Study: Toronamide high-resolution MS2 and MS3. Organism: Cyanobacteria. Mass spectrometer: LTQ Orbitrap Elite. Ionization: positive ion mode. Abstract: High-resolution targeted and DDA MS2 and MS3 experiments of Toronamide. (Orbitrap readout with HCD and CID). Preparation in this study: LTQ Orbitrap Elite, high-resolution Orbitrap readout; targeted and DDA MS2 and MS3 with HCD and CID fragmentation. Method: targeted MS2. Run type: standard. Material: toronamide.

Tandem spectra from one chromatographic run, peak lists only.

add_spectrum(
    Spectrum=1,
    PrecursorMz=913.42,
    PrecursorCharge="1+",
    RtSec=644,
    masses=np.array([91.0571,149.0450,167.0553,223.0635,225.0431,227.0224,239.0953,268.9782,285.0097,299.0616,300.0615,344.9761,359.0285,415.0372,418.9950,419.9951,460.9508,475.0045,478.9626,534.9694,594.9363,911.8208]),
    heights=np.array([477,295,620,229,768,180,214,172,370,999,179,369,402,172,630,260,196,154,194,204,185,288])
)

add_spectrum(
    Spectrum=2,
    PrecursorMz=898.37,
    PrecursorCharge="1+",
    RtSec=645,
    masses=np.array([73.0469,91.0572,149.0450,167.0556,172.1120,181.0713,225.0436,237.0783,239.0960,299.0618,359.0296,360.1015,427.1791,428.1839,534.9702,535.9708,536.9676,541.2606,553.9798,595.9380,596.9349,896.7797]),
    heights=np.array([140,401,216,476,365,130,149,210,136,232,130,270,999,232,142,183,130,178,119,151,135,377])
)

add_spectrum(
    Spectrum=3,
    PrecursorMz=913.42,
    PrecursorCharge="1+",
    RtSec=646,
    masses=np.array([73.0465,91.0571,149.0449,167.0555,223.0636,225.0429,227.0223,285.0099,286.0100,299.0616,300.0629,301.0587,344.9760,355.0699,359.0282,360.0283,418.9951,419.9940,460.9525,534.9693,594.9364,911.8211]),
    heights=np.array([253,620,413,836,395,881,313,539,207,999,326,221,463,214,693,303,805,252,269,245,244,519])
)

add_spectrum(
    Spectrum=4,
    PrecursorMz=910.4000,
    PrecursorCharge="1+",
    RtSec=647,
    masses=np.array([73.0465,91.0571,149.0447,167.0553,223.0638,225.0427,227.0221,268.9781,281.0497,285.0096,286.0096,299.0616,300.0616,301.0587,303.0200,344.9764,355.0696,359.0280,360.0283,361.0255,418.9946,908.8284]),
    heights=np.array([190,475,180,494,245,564,187,258,145,759,237,999,283,143,269,201,306,524,281,155,290,746])
)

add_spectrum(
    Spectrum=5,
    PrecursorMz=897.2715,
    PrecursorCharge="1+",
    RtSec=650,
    masses=np.array([72.0779,73.0467,86.0203,91.0572,149.0450,167.0554,172.1123,173.2138,214.9492,345.3715,359.1180,360.0999,427.1797,428.1830,541.2581,632.0650,677.7729,707.1653,747.9946,772.5757,777.3104,897.2715]),
    heights=np.array([26,25,24,28,27,56,139,28,25,25,54,98,337,75,60,26,23,39,26,25,26,999])
)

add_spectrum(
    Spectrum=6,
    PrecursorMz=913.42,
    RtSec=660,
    masses=np.array([73.0470,91.0574,149.0450,159.8591,167.0554,197.2247,220.1315,225.0431,268.9787,285.0111,299.0618,300.0627,301.0598,345.9769,361.0296,418.9960,419.9978,420.9944,421.8206,480.9584,900.2335,911.8278]),
    heights=np.array([288,344,373,182,999,171,258,186,298,289,702,266,228,175,260,557,269,545,174,178,173,269])
)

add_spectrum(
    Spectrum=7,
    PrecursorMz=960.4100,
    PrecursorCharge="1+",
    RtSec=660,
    masses=np.array([91.0573,112.9781,119.8802,146.8962,149.9876,167.0557,186.1273,216.1958,220.1311,237.0799,256.2640,260.8461,297.0468,343.2013,359.0288,480.5143,481.5173,614.3133,819.7825,916.0986,930.9941,958.2200]),
    heights=np.array([28,22,26,18,35,35,19,19,18,24,18,23,28,18,19,999,293,24,22,23,19,23])
)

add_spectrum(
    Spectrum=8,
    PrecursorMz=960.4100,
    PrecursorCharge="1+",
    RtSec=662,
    masses=np.array([91.0573,125.8737,149.0451,152.0185,167.0558,181.0715,194.1154,225.0433,227.0227,237.0800,285.0105,297.0473,298.0463,299.0434,299.0624,300.0617,320.2559,359.0291,360.0288,480.5145,481.5181,782.5221]),
    heights=np.array([58,32,42,35,64,68,33,50,44,36,37,84,39,36,75,39,37,55,44,999,242,34])
)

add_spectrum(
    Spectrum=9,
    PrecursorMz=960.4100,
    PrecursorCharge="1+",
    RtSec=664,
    masses=np.array([85.0164,90.9210,91.0574,119.8797,146.1779,149.9879,165.0486,167.0558,185.0209,225.0437,297.0469,299.0623,300.0623,303.0209,348.2750,359.0295,480.5147,481.5182,614.9459,670.9519,958.2236,958.7237]),
    heights=np.array([34,34,96,59,42,49,33,184,43,74,57,116,68,49,35,78,999,304,42,41,34,51])
)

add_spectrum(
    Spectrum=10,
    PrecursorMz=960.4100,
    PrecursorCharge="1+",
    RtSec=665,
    masses=np.array([106.0962,125.8733,149.0450,152.8425,167.0557,181.0713,220.1312,225.0432,237.0799,297.0468,299.0437,299.0624,355.8766,359.0287,360.0283,371.0656,373.0624,388.3322,440.4306,480.5142,481.5172,569.4028]),
    heights=np.array([90,106,115,82,217,103,99,154,110,351,262,161,88,176,115,171,136,91,91,999,281,95])
)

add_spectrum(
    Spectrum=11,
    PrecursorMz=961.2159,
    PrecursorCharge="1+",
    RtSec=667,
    masses=np.array([91.0572,126.9826,167.0556,183.9234,225.0430,286.0099,299.0617,301.0584,359.0287,360.0284,361.0247,371.0653,372.0645,373.0623,409.4635,480.5146,481.5174,506.4526,551.3150,703.2181,958.7238,961.2159]),
    heights=np.array([117,115,190,100,154,111,116,74,156,110,112,156,114,128,93,606,180,72,78,72,101,999])
)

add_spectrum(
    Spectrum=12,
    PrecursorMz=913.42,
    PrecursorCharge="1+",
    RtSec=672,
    masses=np.array([73.0466,91.0572,149.0448,167.0555,223.0637,225.0430,285.0096,286.0098,299.0618,300.0618,301.0587,303.0208,344.9763,345.9764,346.9732,355.0700,359.0285,360.0283,361.0255,418.9951,419.9955,420.9928]),
    heights=np.array([296,709,424,999,213,491,439,174,907,366,328,186,560,304,241,248,544,271,283,608,509,515])
)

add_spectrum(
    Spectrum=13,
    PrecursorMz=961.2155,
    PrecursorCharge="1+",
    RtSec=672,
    masses=np.array([73.0467,91.0572,107.0522,149.0450,167.0556,181.0713,225.0431,227.0227,268.9783,285.0100,297.0462,299.0621,300.0617,303.0204,357.0127,359.0287,360.0279,361.0260,371.0652,372.0640,373.0622,961.2155]),
    heights=np.array([84,283,115,93,185,119,196,90,89,236,131,254,82,106,102,314,191,267,344,155,235,999])
)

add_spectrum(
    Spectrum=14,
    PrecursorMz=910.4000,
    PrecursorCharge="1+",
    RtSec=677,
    masses=np.array([73.0466,91.0572,149.0449,167.0555,223.0639,225.0430,227.0223,239.0952,268.9785,281.0504,285.0098,299.0618,303.0203,344.9765,355.0699,359.0285,400.9833,415.0365,418.9953,460.9512,478.9620,908.8279]),
    heights=np.array([154,395,299,670,180,406,124,159,173,101,481,929,203,374,416,661,97,107,999,127,95,238])
)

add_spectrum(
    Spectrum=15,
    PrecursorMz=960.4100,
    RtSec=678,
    masses=np.array([91.0572,149.0451,167.0557,223.0640,225.0433,237.0798,239.0951,285.0100,299.0622,303.0208,344.9767,352.9812,355.0703,359.0289,369.0128,418.9954,426.9998,443.0315,501.0191,517.0503,575.0369,649.0564]),
    heights=np.array([358,219,517,145,448,153,146,414,495,146,186,309,278,499,346,245,336,405,999,368,712,635])
)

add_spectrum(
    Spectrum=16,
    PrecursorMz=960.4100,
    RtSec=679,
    masses=np.array([91.0572,167.0556,225.0431,285.0099,294.9939,299.0620,303.0203,344.9765,352.9808,355.0703,359.0286,369.0125,410.9683,427.0000,443.0312,484.9876,501.0186,517.0500,559.0066,575.0371,649.0561,665.0869]),
    heights=np.array([241,296,252,396,146,487,148,157,527,303,607,356,155,420,500,195,999,333,176,903,750,161])
)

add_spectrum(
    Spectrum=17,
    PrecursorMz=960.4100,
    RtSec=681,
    masses=np.array([91.0572,167.0557,223.0643,225.0434,239.0953,285.0101,296.9734,299.0620,352.9811,355.0702,359.0287,369.0125,410.9681,427.0001,443.0316,484.9879,501.0189,517.0499,575.0372,633.0245,649.0565,665.0869]),
    heights=np.array([217,227,128,211,149,332,135,476,408,260,526,323,135,416,444,197,999,392,770,149,711,171])
)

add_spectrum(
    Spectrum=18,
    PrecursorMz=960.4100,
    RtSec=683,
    masses=np.array([91.0572,149.0449,167.0556,223.0641,225.0430,285.0099,299.0619,352.9813,355.0698,359.0285,369.0123,427.0004,441.0356,443.0312,445.0099,484.9878,501.0188,517.0500,559.0064,575.0372,649.0558,665.0880]),
    heights=np.array([237,146,236,168,244,255,625,325,368,698,313,386,136,409,138,182,999,253,154,736,861,175])
)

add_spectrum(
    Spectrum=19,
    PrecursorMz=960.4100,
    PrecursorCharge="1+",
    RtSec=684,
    masses=np.array([91.0572,167.0558,225.0432,285.0102,296.9735,299.0623,344.9770,352.9815,355.0703,359.0288,369.0125,427.0006,443.0314,458.4356,484.9869,499.0240,500.0226,501.0186,517.0497,575.0371,649.0558,665.0868]),
    heights=np.array([294,266,339,414,149,473,175,578,365,664,453,396,477,520,218,152,135,999,397,866,959,208])
)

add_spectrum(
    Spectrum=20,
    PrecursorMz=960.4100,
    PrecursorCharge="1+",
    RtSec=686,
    masses=np.array([73.0467,91.0572,109.1011,167.0556,264.2692,285.0105,294.9933,299.0623,344.9771,352.9813,355.0700,359.0289,369.0122,427.0001,443.0316,458.4358,459.4393,501.0186,517.0497,575.0375,649.0565,958.2198]),
    heights=np.array([146,116,118,124,131,225,122,240,129,181,184,339,169,183,228,999,227,560,161,296,382,193])
)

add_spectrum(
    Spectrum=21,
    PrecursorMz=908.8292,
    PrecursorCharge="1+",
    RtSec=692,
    masses=np.array([73.0468,91.0572,149.0448,167.0555,225.0431,227.0225,239.0950,268.9791,281.0518,283.0308,285.0099,299.0617,300.0616,303.0204,344.9765,355.0705,359.0287,360.0302,418.9957,460.9524,478.9622,908.8292]),
    heights=np.array([121,374,308,603,510,117,193,127,106,109,367,792,143,117,269,249,589,133,447,176,103,999])
)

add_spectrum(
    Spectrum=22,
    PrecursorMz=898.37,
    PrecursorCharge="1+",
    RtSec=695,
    masses=np.array([81.0699,91.0574,95.0853,109.1013,123.1173,135.1170,156.1752,167.0561,172.1124,181.0718,225.0434,256.2648,264.2686,265.2731,299.0634,360.1019,396.4199,397.4229,418.9972,427.1800,502.4991,896.7752]),
    heights=np.array([34,27,69,40,24,25,25,29,41,22,36,48,222,25,44,30,999,160,26,110,33,37])
)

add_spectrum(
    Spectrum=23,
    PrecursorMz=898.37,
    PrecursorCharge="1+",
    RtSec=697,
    masses=np.array([71.9081,77.0095,81.0696,95.0853,152.8439,156.1687,191.1169,224.8985,227.0212,256.2634,264.2685,290.7752,299.0631,330.2406,345.9762,394.3991,396.4200,397.4232,427.1798,502.4978,545.3552,629.3368]),
    heights=np.array([24,28,27,67,31,43,24,23,28,42,194,27,24,26,23,25,999,193,114,46,26,26])
)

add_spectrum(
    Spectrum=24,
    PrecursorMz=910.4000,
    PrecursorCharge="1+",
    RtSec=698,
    masses=np.array([73.0466,91.0571,149.0448,167.0554,223.0637,225.0430,227.0223,239.0951,268.9788,285.0099,299.0619,300.0630,303.0197,344.9758,355.0694,359.0285,418.9951,419.9942,460.9508,475.0026,478.9620,908.8307]),
    heights=np.array([177,501,419,990,153,450,150,300,198,609,999,127,215,305,401,665,671,132,192,162,122,267])
)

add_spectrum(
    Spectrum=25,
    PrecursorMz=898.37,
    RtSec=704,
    masses=np.array([80.9477,90.9765,100.9141,107.0121,158.9643,172.1122,216.9228,226.9518,231.2906,238.8111,352.8986,371.8976,407.8401,427.1802,443.7886,502.3535,527.6016,549.7535,696.7196,736.8633,876.6569,896.7810]),
    heights=np.array([91,103,67,56,356,107,730,999,66,54,60,59,54,285,64,54,56,55,55,57,55,106])
)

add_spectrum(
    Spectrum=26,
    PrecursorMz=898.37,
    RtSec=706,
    masses=np.array([80.9476,90.9764,158.9642,216.9229,217.9263,226.9517,227.9553,284.9096,352.8976,362.9273]),
    heights=np.array([60,140,327,698,13,999,27,14,56,13])
)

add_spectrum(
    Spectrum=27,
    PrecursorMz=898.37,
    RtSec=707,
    masses=np.array([79.9022,80.9479,90.9764,141.9490,158.9643,167.0555,172.1127,216.9229,218.9196,226.9518,227.9559,269.9615,352.1087,352.8990,360.1014,388.2461,388.9879,398.3466,427.1807,541.2563,657.7064,758.8830]),
    heights=np.array([16,30,135,16,311,19,51,535,147,999,18,16,17,52,40,16,17,18,84,18,18,16])
)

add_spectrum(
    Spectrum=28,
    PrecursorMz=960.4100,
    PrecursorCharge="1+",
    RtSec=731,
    masses=np.array([152.0187,207.0798,352.9816,359.0292,413.9485,426.9986,484.9875,501.0188,502.0199,503.0166,575.0375,576.0367,601.9526,617.2439,649.0563,650.0560,651.0537,738.0540,797.0922,929.0980,930.0999,946.1315]),
    heights=np.array([95,86,178,119,58,236,58,810,163,110,662,298,58,56,999,250,127,69,93,109,107,69])
)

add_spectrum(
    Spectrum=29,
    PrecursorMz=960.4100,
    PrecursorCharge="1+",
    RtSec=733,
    masses=np.array([125.8738,152.0187,185.0209,194.8179,352.9816,359.0290,427.0007,437.0579,501.0191,502.0189,575.0378,576.0394,577.0334,649.0567,650.0574,651.0522,797.0964,798.0942,887.6519,898.2048,925.7178,930.1007]),
    heights=np.array([102,81,102,113,162,159,258,114,808,278,999,366,120,988,552,136,186,150,82,80,92,159])
)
